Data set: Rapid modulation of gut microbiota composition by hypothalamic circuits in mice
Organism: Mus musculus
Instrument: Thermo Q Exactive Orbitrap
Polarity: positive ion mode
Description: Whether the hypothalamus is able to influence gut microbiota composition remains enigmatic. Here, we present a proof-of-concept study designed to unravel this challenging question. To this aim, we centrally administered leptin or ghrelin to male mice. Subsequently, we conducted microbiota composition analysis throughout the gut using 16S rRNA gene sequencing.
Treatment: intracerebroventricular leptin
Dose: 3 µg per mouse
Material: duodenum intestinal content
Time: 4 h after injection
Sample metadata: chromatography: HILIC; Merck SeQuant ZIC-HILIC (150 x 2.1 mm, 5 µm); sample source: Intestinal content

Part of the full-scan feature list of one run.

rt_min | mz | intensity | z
5.51 | 83.0477 | 3.2e4 | -
5.56 | 245.1857 | 1.4e6 | 1
5.56 | 84.0807 | 1.4e6 | -
5.56 | 118.0862 | 1.0e6 | -
5.56 | 412.3054 | 6.9e5 | 1
5.56 | 206.0845 | 5.3e5 | -
5.56 | 114.0913 | 3.8e5 | -
5.56 | 299.2325 | 2.7e5 | -
5.56 | 142.0863 | 2.4e5 | -
5.56 | 154.1226 | 2.1e5 | -
5.56 | 398.2897 | 1.9e5 | 1
5.56 | 442.3525 | 1.4e5 | -
5.56 | 338.2319 | 4.8e4 | -
5.56 | 148.0365 | 4.0e4 | -
5.56 | 426.3207 | 3.7e4 | -
5.56 | 209.1283 | 3.6e4 | -
5.56 | 371.2285 | 3.4e4 | -
5.56 | 135.0916 | 3.2e4 | -
5.61 | 312.2166 | 1.9e5 | -
5.61 | 147.1147 | 1.4e5 | -
5.61 | 472.2766 | 1.3e5 | 1
5.61 | 300.2164 | 1.3e5 | -
5.61 | 333.1222 | 8.2e4 | -
5.61 | 387.2235 | 5.5e4 | -
5.67 | 150.0913 | 4.4e5 | -
5.67 | 83.0804 | 2.3e5 | -
5.67 | 302.2322 | 1.5e5 | -
5.67 | 402.3208 | 8.9e4 | -
5.67 | 139.1117 | 7.5e4 | -
5.67 | 196.1332 | 5.6e4 | -
5.67 | 444.3687 | 5.5e4 | -
5.67 | 219.0973 | 5.3e4 | -
5.67 | 123.0916 | 4.2e4 | -
5.72 | 498.3245 | 8.5e5 | 1
5.72 | 82.0481 | 5.9e5 | -
5.72 | 386.2896 | 5.5e5 | 1
5.72 | 410.2897 | 3.1e5 | -
5.72 | 458.3475 | 3.1e5 | 1
5.72 | 277.1578 | 2.0e5 | -
5.72 | 86.0963 | 1.9e5 | -
